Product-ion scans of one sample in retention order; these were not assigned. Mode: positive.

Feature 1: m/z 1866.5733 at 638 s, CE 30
m/z (Th):
984.811; 983.806; 958.792; 957.788; 932.775; 931.772; 906.753; 905.762; 675.529; 647.496; 627.529; 304.220; 95.085; 81.070
RA:
0.241; 0.254; 1.000; 0.990; 0.691; 0.714; 0.151; 0.124; 0.038; 0.035; 0.039; 0.120; 0.075; 0.036

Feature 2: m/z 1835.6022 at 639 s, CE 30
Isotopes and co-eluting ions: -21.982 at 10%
m/z (Th):
627.531; 605.548; 603.533; 579.533; 577.519; 339.286; 304.198; 203.180; 121.102; 97.101; 95.086; 93.070; 81.070; 79.054
RA:
0.240; 1.000; 0.291; 0.281; 0.226; 0.247; 0.393; 0.305; 0.254; 0.239; 0.801; 0.225; 0.366; 0.247

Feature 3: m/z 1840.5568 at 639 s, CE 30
m/z (Th):
958.793; 957.785; 932.776; 932.562; 931.772; 906.762; 905.754; 713.911; 627.531; 304.222; 103.638; 103.526; 95.086; 81.070
RA:
0.272; 0.264; 0.929; 0.024; 1.000; 0.179; 0.174; 0.020; 0.021; 0.077; 0.024; 0.031; 0.020; 0.020

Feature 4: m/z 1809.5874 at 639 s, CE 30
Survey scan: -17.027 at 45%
m/z (Th):
1623.568; 1521.306; 605.546; 579.531; 437.353; 304.211; 287.235; 203.180; 121.101; 119.085; 95.086; 93.070; 91.054; 81.070
RA:
0.241; 0.266; 0.924; 0.420; 0.229; 1.000; 0.439; 0.308; 0.327; 0.286; 0.420; 0.306; 0.261; 0.430

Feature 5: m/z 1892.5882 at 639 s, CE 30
m/z (Th):
1644.696; 1501.717; 984.806; 983.801; 958.797; 957.794; 932.762; 931.776; 713.999; 304.237; 304.192; 257.809; 203.920; 95.297
RA:
0.062; 0.080; 0.997; 1.000; 0.854; 0.708; 0.500; 0.661; 0.076; 0.111; 0.278; 0.058; 0.058; 0.063

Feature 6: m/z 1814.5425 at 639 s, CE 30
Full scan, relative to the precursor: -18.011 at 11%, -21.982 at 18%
m/z (Th):
932.775; 931.772; 906.760; 905.757; 650.511; 649.511; 647.493; 627.533; 621.489; 601.514; 304.219; 109.101; 95.086; 81.070
RA:
0.966; 1.000; 0.825; 0.854; 0.062; 0.079; 0.035; 0.029; 0.030; 0.032; 0.096; 0.029; 0.028; 0.031

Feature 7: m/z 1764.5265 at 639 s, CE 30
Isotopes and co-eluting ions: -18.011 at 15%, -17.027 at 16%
m/z (Th):
1421.276; 958.788; 957.784; 932.774; 932.587; 931.773; 906.751; 905.755; 881.751; 856.741; 855.730; 304.221; 95.085; 90.730
RA:
0.043; 0.203; 0.148; 1.000; 0.062; 0.949; 0.207; 0.181; 0.065; 0.159; 0.189; 0.151; 0.038; 0.042

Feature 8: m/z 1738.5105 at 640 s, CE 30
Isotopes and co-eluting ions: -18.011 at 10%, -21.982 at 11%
m/z (Th):
1559.379; 934.365; 932.777; 931.774; 906.763; 905.752; 855.758; 648.514; 496.659; 438.898; 304.197; 248.999; 204.214; 95.086
RA:
0.105; 0.088; 1.000; 0.721; 0.735; 0.692; 0.114; 0.089; 0.094; 0.092; 0.185; 0.086; 0.084; 0.130

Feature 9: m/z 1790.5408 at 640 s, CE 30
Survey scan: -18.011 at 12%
m/z (Th):
984.802; 958.789; 957.788; 932.774; 931.774; 907.758; 906.758; 882.761; 881.752; 855.732; 649.522; 647.492; 304.230; 304.188
RA:
0.150; 0.605; 0.441; 1.000; 0.926; 0.142; 0.152; 0.212; 0.248; 0.114; 0.085; 0.073; 0.077; 0.077

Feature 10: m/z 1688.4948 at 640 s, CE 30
m/z (Th):
912.090; 882.760; 881.753; 856.743; 855.743; 855.571; 830.722; 829.719; 599.497; 577.517; 573.486; 304.231; 304.189; 95.085
RA:
0.048; 0.418; 0.430; 1.000; 0.996; 0.048; 0.064; 0.155; 0.064; 0.174; 0.049; 0.152; 0.076; 0.078

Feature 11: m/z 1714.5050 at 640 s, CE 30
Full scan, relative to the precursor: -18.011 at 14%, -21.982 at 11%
m/z (Th):
907.765; 906.758; 905.752; 881.755; 855.740; 713.847; 625.519; 599.499; 577.521; 551.503; 304.230; 304.188; 97.969; 95.085
RA:
0.197; 0.246; 0.085; 1.000; 0.633; 0.081; 0.023; 0.123; 0.040; 0.024; 0.093; 0.072; 0.027; 0.026

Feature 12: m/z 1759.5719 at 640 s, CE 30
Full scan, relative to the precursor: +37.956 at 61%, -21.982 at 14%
m/z (Th):
606.553; 605.556; 579.534; 578.519; 577.516; 552.513; 551.503; 441.896; 304.210; 203.179; 105.070; 95.085; 83.085; 71.086
RA:
0.300; 1.000; 0.208; 0.302; 0.854; 0.249; 0.318; 0.196; 0.751; 0.217; 0.196; 0.306; 0.190; 0.242

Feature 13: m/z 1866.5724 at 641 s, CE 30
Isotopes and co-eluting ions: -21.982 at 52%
m/z (Th):
1788.074; 984.811; 983.801; 958.791; 957.784; 932.780; 931.777; 713.707; 650.527; 486.139; 304.196; 161.097; 118.290; 117.949
RA:
0.091; 0.114; 0.127; 0.958; 1.000; 0.779; 0.783; 0.079; 0.074; 0.062; 0.340; 0.066; 0.072; 0.061

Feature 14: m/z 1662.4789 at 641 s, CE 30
m/z (Th):
856.742; 856.566; 855.741; 830.730; 829.724; 600.503; 599.496; 577.523; 574.486; 573.478; 551.502; 304.197; 95.085; 71.086
RA:
1.000; 0.044; 0.868; 0.420; 0.458; 0.036; 0.054; 0.037; 0.040; 0.111; 0.058; 0.145; 0.059; 0.041

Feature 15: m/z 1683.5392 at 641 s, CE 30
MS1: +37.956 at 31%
m/z (Th):
604.539; 603.533; 578.523; 577.520; 552.502; 551.502; 304.227; 304.185; 109.101; 95.085; 85.101; 83.085; 81.070; 71.086
RA:
0.076; 0.057; 0.509; 1.000; 0.324; 0.741; 0.173; 0.091; 0.092; 0.174; 0.080; 0.163; 0.157; 0.060

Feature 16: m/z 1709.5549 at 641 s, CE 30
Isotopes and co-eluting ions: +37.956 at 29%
m/z (Th):
604.535; 603.536; 578.524; 577.519; 552.503; 551.504; 318.313; 304.229; 109.101; 97.101; 95.086; 83.085; 81.070; 71.085
RA:
0.173; 0.324; 0.616; 1.000; 0.117; 0.273; 0.042; 0.080; 0.209; 0.073; 0.163; 0.072; 0.168; 0.119

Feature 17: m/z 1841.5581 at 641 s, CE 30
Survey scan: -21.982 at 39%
m/z (Th):
958.792; 957.774; 932.776; 931.773; 906.758; 905.756; 713.848; 713.721; 649.511; 647.500; 304.208; 263.893; 126.353; 103.638
RA:
0.100; 0.047; 0.992; 1.000; 0.042; 0.102; 0.037; 0.045; 0.043; 0.038; 0.174; 0.031; 0.031; 0.034

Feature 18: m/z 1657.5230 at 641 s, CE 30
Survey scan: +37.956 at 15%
m/z (Th):
1025.581; 811.398; 713.800; 578.527; 577.519; 552.505; 551.502; 304.195; 235.820; 185.599; 145.444; 95.086; 85.101; 71.086
RA:
0.145; 0.141; 0.161; 0.516; 0.794; 0.625; 1.000; 0.621; 0.128; 0.120; 0.142; 0.142; 0.129; 0.164

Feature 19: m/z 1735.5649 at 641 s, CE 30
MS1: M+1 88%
m/z (Th):
603.534; 577.518; 551.502; 304.190; 265.253; 135.117; 123.117; 121.101; 109.101; 97.101; 95.086; 83.086; 81.070; 71.086
RA:
0.667; 1.000; 0.112; 0.078; 0.099; 0.097; 0.065; 0.081; 0.114; 0.122; 0.216; 0.152; 0.141; 0.097

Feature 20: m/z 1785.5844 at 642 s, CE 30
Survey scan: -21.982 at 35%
m/z (Th):
606.554; 605.551; 604.536; 603.534; 578.519; 577.519; 304.218; 287.237; 269.227; 203.180; 109.102; 95.086; 83.086; 81.070
RA:
0.233; 1.000; 0.189; 0.551; 0.562; 0.974; 0.525; 0.233; 0.175; 0.246; 0.214; 0.475; 0.212; 0.223

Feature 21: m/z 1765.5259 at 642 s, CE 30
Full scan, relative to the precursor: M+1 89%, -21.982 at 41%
m/z (Th):
932.776; 931.772; 906.759; 905.755; 882.755; 881.753; 856.746; 855.740; 649.514; 647.498; 627.531; 304.219; 95.085; 81.070
RA:
1.000; 0.878; 0.277; 0.242; 0.101; 0.081; 0.191; 0.220; 0.072; 0.059; 0.063; 0.076; 0.073; 0.056

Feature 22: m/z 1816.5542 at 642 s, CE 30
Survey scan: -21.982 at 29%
m/z (Th):
984.809; 983.802; 958.789; 957.783; 932.776; 931.769; 908.769; 907.763; 882.754; 881.753; 856.753; 304.229; 304.190; 95.085
RA:
0.914; 0.853; 0.996; 1.000; 0.889; 0.810; 0.315; 0.348; 0.234; 0.317; 0.099; 0.152; 0.129; 0.111

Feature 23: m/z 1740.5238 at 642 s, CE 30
m/z (Th):
908.776; 907.772; 882.760; 881.757; 856.746; 855.741; 625.517; 603.536; 600.502; 599.501; 578.523; 577.519; 95.085; 81.070
RA:
0.286; 0.280; 1.000; 0.949; 0.135; 0.145; 0.092; 0.056; 0.064; 0.116; 0.042; 0.088; 0.051; 0.046

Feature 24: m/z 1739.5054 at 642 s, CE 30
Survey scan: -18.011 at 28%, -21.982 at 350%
m/z (Th):
932.779; 931.770; 906.756; 905.760; 856.738; 855.736; 710.842; 605.545; 604.536; 580.529; 579.526; 578.522; 304.201; 95.086
RA:
0.643; 0.628; 1.000; 0.885; 0.096; 0.126; 0.125; 0.128; 0.258; 0.096; 0.315; 0.362; 0.324; 0.102

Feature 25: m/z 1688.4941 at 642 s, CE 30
m/z (Th):
882.760; 881.757; 856.744; 855.741; 830.731; 829.730; 600.504; 599.502; 578.521; 577.520; 573.485; 551.504; 95.086; 83.085
RA:
0.323; 0.282; 0.996; 1.000; 0.100; 0.118; 0.064; 0.135; 0.055; 0.106; 0.077; 0.063; 0.098; 0.051

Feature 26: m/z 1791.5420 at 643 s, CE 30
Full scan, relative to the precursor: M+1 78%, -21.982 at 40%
m/z (Th):
958.790; 957.781; 932.773; 932.560; 931.773; 905.753; 882.758; 881.757; 649.510; 647.495; 627.530; 605.548; 304.193; 95.085
RA:
0.206; 0.146; 0.878; 0.033; 1.000; 0.069; 0.288; 0.288; 0.074; 0.068; 0.038; 0.028; 0.082; 0.041

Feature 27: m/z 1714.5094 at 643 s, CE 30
m/z (Th):
908.773; 907.771; 882.760; 881.756; 856.745; 855.741; 600.503; 599.501; 578.523; 577.519; 109.101; 95.085; 83.085; 81.070
RA:
0.070; 0.069; 0.987; 1.000; 0.594; 0.665; 0.085; 0.180; 0.087; 0.151; 0.076; 0.130; 0.076; 0.099

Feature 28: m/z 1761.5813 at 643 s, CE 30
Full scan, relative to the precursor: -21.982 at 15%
m/z (Th):
603.534; 577.519; 304.208; 265.252; 135.117; 121.101; 111.117; 109.101; 97.101; 95.086; 93.070; 85.101; 83.085; 81.070
RA:
1.000; 0.522; 0.038; 0.080; 0.078; 0.083; 0.037; 0.089; 0.094; 0.154; 0.050; 0.036; 0.091; 0.117

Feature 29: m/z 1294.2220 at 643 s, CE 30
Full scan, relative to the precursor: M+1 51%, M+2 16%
m/z (Th):
700.642; 370.355; 369.351; 304.222; 197.851
RA:
0.213; 0.229; 1.000; 0.696; 0.181

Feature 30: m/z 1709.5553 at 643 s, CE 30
m/z (Th):
604.538; 603.535; 578.522; 577.519; 552.507; 551.504; 265.253; 109.101; 97.101; 95.086; 85.101; 83.086; 81.070; 71.086
RA:
0.166; 0.315; 0.494; 1.000; 0.132; 0.259; 0.089; 0.129; 0.128; 0.235; 0.109; 0.148; 0.206; 0.128

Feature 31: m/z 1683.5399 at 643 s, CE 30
m/z (Th):
603.535; 578.522; 577.519; 552.506; 551.504; 239.237; 123.116; 109.101; 97.101; 95.086; 85.101; 83.086; 81.070; 71.086
RA:
0.090; 0.580; 1.000; 0.321; 0.715; 0.082; 0.072; 0.129; 0.099; 0.245; 0.120; 0.133; 0.176; 0.134

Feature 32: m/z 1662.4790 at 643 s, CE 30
m/z (Th):
856.742; 855.740; 830.728; 829.727; 573.483; 443.628; 392.573; 304.221; 224.026; 165.387; 95.085; 90.687; 88.633; 83.086
RA:
1.000; 0.862; 0.493; 0.426; 0.073; 0.045; 0.034; 0.162; 0.038; 0.037; 0.037; 0.036; 0.038; 0.045

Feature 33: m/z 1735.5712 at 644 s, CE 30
m/z (Th):
604.537; 603.535; 578.523; 577.519; 551.503; 265.253; 135.117; 121.101; 109.101; 97.101; 95.086; 83.086; 81.070; 71.086
RA:
0.421; 0.767; 0.505; 1.000; 0.094; 0.116; 0.097; 0.104; 0.143; 0.128; 0.269; 0.178; 0.207; 0.101

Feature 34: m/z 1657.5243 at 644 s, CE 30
m/z (Th):
1513.633; 1290.387; 1154.518; 577.514; 552.510; 551.501; 445.446; 304.229; 304.189; 97.102; 85.101; 83.085; 81.070; 71.086
RA:
0.136; 0.134; 0.143; 0.769; 0.234; 1.000; 0.118; 0.355; 0.350; 0.134; 0.109; 0.124; 0.196; 0.135

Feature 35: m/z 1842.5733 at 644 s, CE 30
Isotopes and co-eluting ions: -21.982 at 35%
m/z (Th):
1834.636; 1010.815; 1009.805; 984.808; 983.818; 958.785; 957.778; 924.680; 908.768; 907.761; 304.229; 304.188; 262.379; 182.021
RA:
0.076; 0.350; 0.359; 1.000; 0.762; 0.418; 0.394; 0.080; 0.085; 0.115; 0.188; 0.114; 0.082; 0.074

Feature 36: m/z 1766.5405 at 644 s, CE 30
m/z (Th):
908.776; 907.772; 882.760; 881.756; 626.521; 625.516; 604.538; 603.533; 599.501; 577.517; 109.101; 95.086; 83.086; 81.070
RA:
1.000; 0.963; 0.701; 0.789; 0.088; 0.158; 0.056; 0.107; 0.072; 0.064; 0.052; 0.078; 0.050; 0.062

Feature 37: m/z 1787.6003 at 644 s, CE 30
m/z (Th):
629.556; 604.538; 603.534; 339.289; 304.227; 265.253; 135.117; 121.101; 109.101; 97.101; 95.086; 93.070; 83.086; 81.070
RA:
0.074; 0.575; 1.000; 0.048; 0.100; 0.153; 0.050; 0.104; 0.115; 0.111; 0.224; 0.077; 0.148; 0.180

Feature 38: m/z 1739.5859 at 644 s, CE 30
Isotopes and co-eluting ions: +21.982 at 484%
m/z (Th):
717.633; 606.538; 605.537; 604.537; 603.528; 580.527; 579.523; 578.522; 577.521; 304.235; 304.194; 95.085; 83.085; 81.070
RA:
0.126; 0.187; 0.678; 0.683; 0.177; 0.165; 0.621; 1.000; 0.671; 0.175; 0.316; 0.506; 0.193; 0.416

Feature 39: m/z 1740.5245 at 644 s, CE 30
m/z (Th):
908.775; 907.772; 882.760; 881.756; 856.745; 855.742; 626.518; 625.516; 603.535; 600.504; 599.501; 577.518; 95.085; 81.070
RA:
0.401; 0.366; 1.000; 0.998; 0.160; 0.186; 0.055; 0.086; 0.063; 0.060; 0.109; 0.090; 0.071; 0.059

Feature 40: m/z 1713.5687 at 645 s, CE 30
m/z (Th):
1066.758; 713.953; 605.544; 604.534; 580.528; 579.526; 578.526; 577.522; 553.508; 552.509; 318.403; 304.224; 83.086; 81.071
RA:
0.127; 0.183; 0.188; 0.198; 0.354; 0.531; 1.000; 0.422; 0.156; 0.389; 0.123; 0.633; 0.166; 0.136

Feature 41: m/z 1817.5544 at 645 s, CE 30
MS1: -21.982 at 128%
m/z (Th):
1056.161; 984.799; 983.799; 958.795; 957.795; 932.770; 931.761; 882.758; 881.740; 710.884; 626.512; 304.216; 265.645; 165.202
RA:
0.117; 0.480; 0.420; 1.000; 0.732; 0.334; 0.454; 0.134; 0.137; 0.140; 0.093; 0.405; 0.098; 0.099

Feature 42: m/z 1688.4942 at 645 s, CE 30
m/z (Th):
882.759; 881.756; 856.744; 855.741; 830.726; 829.722; 600.501; 599.501; 578.519; 577.515; 573.481; 551.500; 304.204; 95.086
RA:
0.280; 0.273; 0.949; 1.000; 0.091; 0.078; 0.050; 0.109; 0.046; 0.096; 0.046; 0.049; 0.076; 0.066

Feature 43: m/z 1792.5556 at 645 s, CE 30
m/z (Th):
934.791; 933.791; 908.776; 907.772; 882.756; 881.753; 626.525; 625.517; 604.536; 603.533; 97.101; 95.085; 83.085; 81.070
RA:
0.192; 0.218; 0.978; 1.000; 0.097; 0.106; 0.078; 0.190; 0.061; 0.129; 0.050; 0.098; 0.052; 0.083

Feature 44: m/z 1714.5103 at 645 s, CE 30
m/z (Th):
908.775; 907.778; 882.760; 881.756; 856.744; 855.741; 600.502; 599.501; 578.523; 577.519; 98.080; 95.086; 83.086; 81.070
RA:
0.069; 0.059; 1.000; 0.992; 0.644; 0.640; 0.058; 0.121; 0.053; 0.080; 0.037; 0.067; 0.039; 0.044

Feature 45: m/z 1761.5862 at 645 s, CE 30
m/z (Th):
605.551; 604.538; 603.534; 578.522; 577.519; 265.253; 149.132; 135.117; 121.101; 109.101; 97.101; 95.086; 83.086; 81.070
RA:
0.053; 0.500; 1.000; 0.252; 0.497; 0.108; 0.055; 0.081; 0.102; 0.125; 0.099; 0.226; 0.138; 0.208

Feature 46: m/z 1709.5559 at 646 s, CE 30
m/z (Th):
604.536; 603.534; 579.535; 578.523; 577.519; 552.507; 551.505; 304.206; 109.101; 97.101; 95.086; 83.086; 81.070; 71.086
RA:
0.174; 0.328; 0.069; 0.558; 1.000; 0.146; 0.294; 0.066; 0.125; 0.088; 0.198; 0.120; 0.191; 0.094

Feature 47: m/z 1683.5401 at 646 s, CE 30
m/z (Th):
1492.863; 1244.552; 578.521; 577.518; 552.507; 551.502; 304.197; 109.101; 97.101; 95.086; 83.086; 81.070; 77.298; 71.086
RA:
0.060; 0.065; 0.524; 1.000; 0.352; 0.676; 0.358; 0.109; 0.090; 0.298; 0.085; 0.275; 0.058; 0.103

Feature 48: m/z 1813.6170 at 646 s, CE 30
m/z (Th):
1204.402; 714.095; 631.557; 630.553; 629.544; 604.533; 603.534; 601.519; 304.198; 166.447; 109.101; 97.101; 95.085; 81.069
RA:
0.095; 0.180; 0.146; 0.191; 0.495; 0.482; 1.000; 0.151; 0.504; 0.099; 0.170; 0.104; 0.364; 0.365

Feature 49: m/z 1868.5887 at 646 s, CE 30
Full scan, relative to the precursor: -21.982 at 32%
m/z (Th):
1010.817; 1009.812; 984.798; 983.793; 907.769; 710.860; 565.476; 304.221; 162.646; 118.353; 90.542
RA:
0.818; 0.682; 1.000; 0.649; 0.159; 0.228; 0.119; 0.425; 0.111; 0.122; 0.114

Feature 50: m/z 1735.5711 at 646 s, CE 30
m/z (Th):
604.538; 603.534; 578.522; 577.519; 575.503; 551.504; 265.253; 121.101; 109.101; 97.101; 95.086; 83.086; 81.070; 71.086
RA:
0.401; 0.709; 0.447; 1.000; 0.096; 0.093; 0.098; 0.099; 0.153; 0.129; 0.289; 0.165; 0.235; 0.095

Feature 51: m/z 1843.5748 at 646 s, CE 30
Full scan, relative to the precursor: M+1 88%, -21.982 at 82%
m/z (Th):
1573.416; 984.806; 983.801; 958.797; 957.792; 908.738; 907.761; 882.765; 304.215; 131.025; 100.667; 100.115; 85.110; 73.890
RA:
0.138; 1.000; 0.804; 0.858; 0.864; 0.173; 0.215; 0.142; 0.424; 0.081; 0.110; 0.092; 0.100; 0.097

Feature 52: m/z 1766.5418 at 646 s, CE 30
m/z (Th):
934.795; 933.786; 908.776; 907.773; 882.760; 881.757; 626.518; 625.516; 603.535; 599.499; 577.518; 100.970; 95.085; 81.070
RA:
0.048; 0.050; 1.000; 0.969; 0.685; 0.727; 0.062; 0.123; 0.073; 0.062; 0.043; 0.037; 0.057; 0.044

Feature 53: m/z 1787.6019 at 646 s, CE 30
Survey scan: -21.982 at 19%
m/z (Th):
630.554; 629.551; 605.548; 604.538; 603.534; 601.518; 577.518; 265.253; 135.117; 121.101; 109.101; 95.085; 83.086; 81.070
RA:
0.108; 0.176; 0.135; 0.535; 1.000; 0.162; 0.159; 0.107; 0.092; 0.106; 0.104; 0.179; 0.122; 0.179

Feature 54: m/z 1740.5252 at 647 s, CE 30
m/z (Th):
908.776; 907.773; 882.759; 881.756; 856.748; 855.740; 625.513; 603.536; 600.501; 599.501; 577.518; 95.085; 83.085; 81.070
RA:
0.418; 0.358; 1.000; 0.966; 0.163; 0.175; 0.089; 0.062; 0.050; 0.097; 0.078; 0.086; 0.051; 0.064

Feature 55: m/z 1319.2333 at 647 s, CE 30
m/z (Th):
1310.769; 721.485; 463.499; 369.352; 304.211; 254.753; 194.198; 103.967
RA:
0.138; 0.116; 0.119; 1.000; 0.652; 0.128; 0.105; 0.102

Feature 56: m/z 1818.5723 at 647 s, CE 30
m/z (Th):
959.797; 934.793; 933.789; 908.775; 907.773; 713.813; 651.531; 629.547; 625.514; 603.537; 304.226; 304.184; 95.086; 81.070
RA:
0.090; 1.000; 0.961; 0.656; 0.740; 0.041; 0.045; 0.033; 0.096; 0.048; 0.116; 0.047; 0.050; 0.086

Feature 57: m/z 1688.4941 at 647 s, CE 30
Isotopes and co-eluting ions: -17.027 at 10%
m/z (Th):
1227.357; 882.754; 881.748; 863.786; 856.737; 855.747; 710.861; 688.273; 311.213; 304.238; 304.201; 288.558; 274.353; 84.317
RA:
0.104; 0.173; 0.167; 0.112; 1.000; 0.990; 0.178; 0.109; 0.111; 0.132; 0.509; 0.134; 0.102; 0.088

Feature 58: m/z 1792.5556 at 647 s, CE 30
m/z (Th):
934.791; 933.789; 908.776; 907.772; 882.759; 881.755; 626.520; 625.515; 603.534; 304.209; 100.971; 100.859; 95.086; 81.070
RA:
0.238; 0.224; 1.000; 0.973; 0.105; 0.106; 0.053; 0.083; 0.063; 0.033; 0.035; 0.035; 0.052; 0.055

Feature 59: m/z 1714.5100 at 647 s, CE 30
m/z (Th):
1148.411; 908.760; 907.764; 882.758; 882.584; 881.756; 856.744; 855.740; 599.500; 577.518; 304.226; 134.227; 95.085; 81.070
RA:
0.028; 0.044; 0.042; 1.000; 0.045; 0.950; 0.466; 0.604; 0.054; 0.043; 0.058; 0.029; 0.059; 0.040

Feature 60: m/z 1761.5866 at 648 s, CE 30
m/z (Th):
629.547; 605.551; 604.540; 603.534; 601.521; 578.520; 577.519; 576.507; 575.503; 109.101; 97.101; 95.086; 83.085; 81.070
RA:
0.120; 0.229; 0.504; 1.000; 0.188; 0.232; 0.515; 0.116; 0.200; 0.135; 0.122; 0.325; 0.179; 0.228

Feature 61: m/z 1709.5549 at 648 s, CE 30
m/z (Th):
1225.819; 1009.106; 883.963; 603.530; 579.532; 578.530; 577.515; 426.078; 304.219; 304.184; 132.144; 95.085; 91.235; 81.070
RA:
0.194; 0.160; 0.168; 0.211; 0.282; 0.426; 0.855; 0.169; 1.000; 0.188; 0.162; 0.268; 0.158; 0.193

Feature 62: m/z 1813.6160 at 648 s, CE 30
m/z (Th):
714.054; 630.550; 629.553; 604.536; 603.531; 601.516; 304.199; 135.117; 111.116; 109.101; 97.101; 95.086; 83.086; 81.070
RA:
0.229; 0.607; 0.837; 0.553; 1.000; 0.500; 0.713; 0.207; 0.152; 0.457; 0.149; 0.779; 0.248; 0.756

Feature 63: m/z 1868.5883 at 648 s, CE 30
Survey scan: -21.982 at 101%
m/z (Th):
1442.056; 1417.337; 1010.822; 1009.815; 984.807; 983.803; 958.787; 908.770; 907.770; 340.111; 310.464; 304.199; 297.631; 264.943
RA:
0.100; 0.104; 0.480; 0.384; 1.000; 0.988; 0.341; 0.195; 0.165; 0.096; 0.105; 0.306; 0.089; 0.089

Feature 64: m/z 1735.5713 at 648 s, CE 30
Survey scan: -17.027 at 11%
m/z (Th):
605.550; 604.536; 603.536; 580.535; 579.533; 578.523; 577.519; 575.499; 304.207; 109.101; 95.085; 93.071; 83.086; 81.070
RA:
0.368; 0.383; 1.000; 0.148; 0.392; 0.392; 0.742; 0.328; 0.552; 0.131; 0.389; 0.122; 0.186; 0.176

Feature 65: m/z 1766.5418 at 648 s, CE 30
m/z (Th):
934.797; 933.787; 908.776; 907.772; 882.760; 881.755; 626.529; 625.520; 603.534; 599.499; 304.199; 109.101; 95.085; 81.070
RA:
0.115; 0.075; 1.000; 0.960; 0.625; 0.651; 0.070; 0.088; 0.059; 0.061; 0.063; 0.049; 0.080; 0.060

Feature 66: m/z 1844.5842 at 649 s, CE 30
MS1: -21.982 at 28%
m/z (Th):
1593.448; 985.801; 984.799; 983.800; 959.801; 958.787; 957.785; 933.789; 907.777; 807.131; 710.905; 629.545; 304.222; 81.070
RA:
0.031; 0.124; 0.119; 0.047; 0.607; 0.140; 0.052; 1.000; 0.250; 0.030; 0.042; 0.032; 0.103; 0.031

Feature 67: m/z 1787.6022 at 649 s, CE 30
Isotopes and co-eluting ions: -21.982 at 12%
m/z (Th):
630.550; 629.550; 605.548; 604.541; 603.534; 601.518; 577.519; 304.202; 135.116; 109.101; 97.101; 95.085; 83.085; 81.070
RA:
0.226; 0.414; 0.490; 0.469; 1.000; 0.364; 0.277; 0.342; 0.093; 0.107; 0.105; 0.335; 0.245; 0.293

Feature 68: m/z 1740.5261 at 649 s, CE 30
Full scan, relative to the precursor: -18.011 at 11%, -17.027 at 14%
m/z (Th):
908.775; 907.771; 882.761; 881.756; 856.741; 855.739; 625.512; 603.532; 601.504; 304.201; 109.101; 95.085; 83.085; 81.070
RA:
0.601; 0.575; 0.938; 1.000; 0.178; 0.178; 0.075; 0.027; 0.022; 0.093; 0.023; 0.092; 0.037; 0.041

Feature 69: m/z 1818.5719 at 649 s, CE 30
m/z (Th):
960.816; 959.802; 934.791; 933.788; 908.776; 907.773; 651.529; 629.549; 625.517; 603.533; 304.220; 109.101; 95.086; 81.070
RA:
0.114; 0.132; 1.000; 0.922; 0.692; 0.777; 0.098; 0.037; 0.068; 0.036; 0.079; 0.036; 0.116; 0.076

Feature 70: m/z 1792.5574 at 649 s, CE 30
m/z (Th):
934.791; 933.788; 908.775; 907.772; 882.763; 881.758; 651.529; 625.519; 603.533; 601.517; 100.971; 95.086; 83.085; 81.070
RA:
0.370; 0.361; 1.000; 0.959; 0.178; 0.151; 0.040; 0.080; 0.046; 0.036; 0.038; 0.065; 0.035; 0.037

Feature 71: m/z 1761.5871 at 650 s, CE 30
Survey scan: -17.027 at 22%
m/z (Th):
629.553; 605.548; 604.537; 603.533; 601.519; 578.523; 577.518; 575.499; 304.236; 304.197; 166.019; 95.085; 81.070; 71.086
RA:
0.210; 0.500; 0.490; 1.000; 0.178; 0.184; 0.735; 0.158; 0.199; 0.610; 0.152; 0.534; 0.260; 0.151

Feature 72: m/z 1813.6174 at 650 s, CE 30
m/z (Th):
710.861; 630.550; 629.549; 627.535; 605.550; 604.534; 603.531; 578.517; 304.195; 121.101; 109.101; 95.086; 83.086; 81.070
RA:
0.291; 0.359; 1.000; 0.278; 0.832; 0.635; 0.917; 0.261; 0.665; 0.279; 0.344; 0.797; 0.384; 0.930

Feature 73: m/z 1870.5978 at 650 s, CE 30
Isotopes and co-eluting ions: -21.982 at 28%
m/z (Th):
985.808; 984.805; 983.814; 959.804; 933.780; 908.776; 304.223; 304.182; 185.921; 125.329; 81.070; 78.878; 73.970
RA:
0.147; 0.097; 0.082; 1.000; 0.487; 0.083; 0.294; 0.111; 0.077; 0.063; 0.070; 0.059; 0.063

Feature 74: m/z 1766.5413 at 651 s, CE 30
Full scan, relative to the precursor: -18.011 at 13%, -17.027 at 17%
m/z (Th):
934.792; 933.782; 908.776; 907.772; 882.756; 881.757; 855.736; 713.776; 625.514; 304.237; 304.201; 95.085; 83.086; 81.070
RA:
0.305; 0.275; 1.000; 0.914; 0.553; 0.534; 0.058; 0.043; 0.054; 0.042; 0.179; 0.042; 0.041; 0.054

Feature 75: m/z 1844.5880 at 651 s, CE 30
m/z (Th):
960.806; 959.807; 934.790; 934.582; 933.788; 908.776; 907.772; 651.530; 629.547; 304.215; 109.101; 95.086; 83.086; 81.070
RA:
0.306; 0.307; 0.903; 0.039; 1.000; 0.124; 0.164; 0.105; 0.035; 0.142; 0.034; 0.082; 0.034; 0.041

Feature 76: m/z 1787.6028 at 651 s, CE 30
m/z (Th):
710.863; 630.546; 629.545; 605.548; 604.537; 603.538; 578.524; 577.520; 304.202; 109.101; 97.101; 95.086; 83.085; 81.070
RA:
0.266; 0.292; 0.609; 0.279; 0.324; 1.000; 0.247; 0.763; 0.740; 0.239; 0.255; 0.813; 0.225; 0.292

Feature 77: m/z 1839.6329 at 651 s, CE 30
m/z (Th):
1528.038; 655.570; 630.550; 629.547; 628.544; 605.545; 603.527; 304.229; 304.190; 121.101; 95.085; 93.070; 83.085; 81.070
RA:
0.218; 0.278; 0.703; 1.000; 0.219; 0.237; 0.239; 0.475; 0.349; 0.357; 0.385; 0.384; 0.214; 0.410

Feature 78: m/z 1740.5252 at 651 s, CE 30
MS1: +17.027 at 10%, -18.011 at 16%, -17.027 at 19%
m/z (Th):
908.768; 907.765; 882.755; 881.754; 856.745; 855.735; 710.819; 640.636; 304.225; 304.190; 108.889
RA:
0.868; 1.000; 0.560; 0.563; 0.224; 0.177; 0.172; 0.153; 0.570; 0.144; 0.129

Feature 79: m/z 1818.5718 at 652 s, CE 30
m/z (Th):
960.809; 959.801; 934.791; 933.788; 908.776; 907.772; 651.534; 629.550; 304.210; 103.861; 103.750; 100.860; 95.086; 81.070
RA:
0.130; 0.135; 1.000; 0.885; 0.690; 0.729; 0.066; 0.018; 0.081; 0.045; 0.021; 0.019; 0.061; 0.063

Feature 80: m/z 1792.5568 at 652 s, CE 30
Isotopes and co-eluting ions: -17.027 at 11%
m/z (Th):
960.799; 959.791; 934.791; 933.788; 908.775; 907.773; 882.765; 881.756; 652.536; 651.530; 625.516; 304.221; 95.085; 81.070
RA:
0.066; 0.062; 0.682; 0.678; 0.958; 1.000; 0.250; 0.258; 0.049; 0.057; 0.041; 0.157; 0.050; 0.068

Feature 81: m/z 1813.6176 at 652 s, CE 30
m/z (Th):
664.042; 655.554; 630.550; 629.555; 627.538; 605.551; 604.534; 603.528; 602.525; 601.518; 578.521; 577.517; 304.231; 304.188
RA:
0.161; 0.153; 0.260; 1.000; 0.208; 0.213; 0.203; 0.246; 0.161; 0.301; 0.213; 0.281; 0.655; 0.570

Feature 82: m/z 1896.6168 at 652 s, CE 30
m/z (Th):
1540.569; 1242.503; 1054.539; 986.813; 985.817; 960.806; 959.807; 934.781; 304.213; 282.676; 274.859; 274.692; 82.430; 76.670
RA:
0.067; 0.074; 0.077; 0.287; 0.135; 0.913; 1.000; 0.086; 0.414; 0.076; 0.070; 0.074; 0.068; 0.068

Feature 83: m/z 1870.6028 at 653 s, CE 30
m/z (Th):
985.823; 960.807; 959.801; 934.793; 933.787; 907.764; 677.548; 655.568; 652.533; 651.527; 599.496; 304.224; 107.086; 97.101
RA:
0.043; 1.000; 0.936; 0.757; 0.807; 0.043; 0.057; 0.037; 0.033; 0.115; 0.033; 0.159; 0.040; 0.032

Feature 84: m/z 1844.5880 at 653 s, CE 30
m/z (Th):
960.808; 959.804; 934.791; 933.788; 908.778; 907.775; 677.547; 652.532; 651.529; 304.205; 103.861; 103.750; 95.086; 81.070
RA:
0.302; 0.256; 1.000; 0.944; 0.157; 0.159; 0.043; 0.040; 0.055; 0.066; 0.029; 0.023; 0.062; 0.049

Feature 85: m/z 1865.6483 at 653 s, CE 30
m/z (Th):
1090.801; 656.571; 655.568; 629.547; 603.536; 577.520; 488.783; 304.202; 299.274; 135.116; 121.101; 95.085; 83.086; 81.070
RA:
0.175; 0.302; 1.000; 0.593; 0.658; 0.474; 0.166; 0.671; 0.200; 0.260; 0.275; 0.541; 0.233; 0.587

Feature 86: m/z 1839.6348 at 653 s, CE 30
m/z (Th):
713.934; 656.572; 655.563; 630.556; 629.544; 627.531; 606.550; 603.529; 577.519; 304.227; 304.187; 271.242; 95.085; 81.070
RA:
0.226; 0.338; 0.695; 0.598; 1.000; 0.243; 0.217; 0.297; 0.701; 0.660; 0.353; 0.206; 0.374; 0.395

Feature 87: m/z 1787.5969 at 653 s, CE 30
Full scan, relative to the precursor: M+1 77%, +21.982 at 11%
m/z (Th):
1573.489; 1171.998; 935.787; 934.787; 933.783; 875.775; 819.500; 655.567; 472.692; 459.364; 395.013; 304.228; 304.188; 81.070
RA:
0.142; 0.085; 0.460; 1.000; 0.465; 0.120; 0.092; 0.108; 0.086; 0.093; 0.098; 0.269; 0.136; 0.089

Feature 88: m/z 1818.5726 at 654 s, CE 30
m/z (Th):
1259.140; 960.811; 959.795; 934.791; 933.789; 908.775; 907.771; 882.747; 652.529; 651.525; 304.233; 304.190; 127.969; 71.085
RA:
0.040; 0.254; 0.182; 0.951; 1.000; 0.782; 0.734; 0.044; 0.036; 0.064; 0.089; 0.106; 0.036; 0.037

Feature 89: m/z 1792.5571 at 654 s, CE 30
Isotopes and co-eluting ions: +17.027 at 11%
m/z (Th):
1225.272; 960.792; 959.799; 934.784; 933.784; 908.773; 907.770; 882.750; 881.763; 710.841; 388.034; 316.203; 304.207; 81.070
RA:
0.096; 0.278; 0.116; 1.000; 0.766; 0.893; 0.931; 0.362; 0.118; 0.139; 0.079; 0.081; 0.429; 0.078

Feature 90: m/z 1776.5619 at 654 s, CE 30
m/z (Th):
1688.588; 960.813; 959.798; 934.789; 933.783; 889.202; 866.762; 865.757; 840.739; 713.797; 304.233; 304.193; 226.373; 91.122
RA:
0.142; 0.913; 0.909; 1.000; 0.841; 0.113; 0.458; 0.579; 0.133; 0.175; 0.203; 0.384; 0.108; 0.110

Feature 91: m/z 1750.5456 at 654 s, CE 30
m/z (Th):
960.805; 959.797; 934.791; 933.788; 908.765; 907.765; 893.302; 866.761; 865.760; 840.744; 839.745; 710.865; 304.201; 71.497
RA:
0.122; 0.125; 1.000; 0.630; 0.103; 0.155; 0.101; 0.151; 0.097; 0.164; 0.329; 0.129; 0.383; 0.094

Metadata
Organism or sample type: Homo sapiens
Acquired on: Thermo Q Exactive HF hybrid Orbitrap
Study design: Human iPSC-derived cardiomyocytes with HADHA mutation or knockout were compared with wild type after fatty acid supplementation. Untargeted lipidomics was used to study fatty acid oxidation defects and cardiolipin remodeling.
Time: 12 days
Treatment: fatty acid supplementation
Genotype: HADHA mutant
Material: iPSC-derived cardiomyocytes
Mass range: highmz
Method: reversed phase C18, positive mode
Data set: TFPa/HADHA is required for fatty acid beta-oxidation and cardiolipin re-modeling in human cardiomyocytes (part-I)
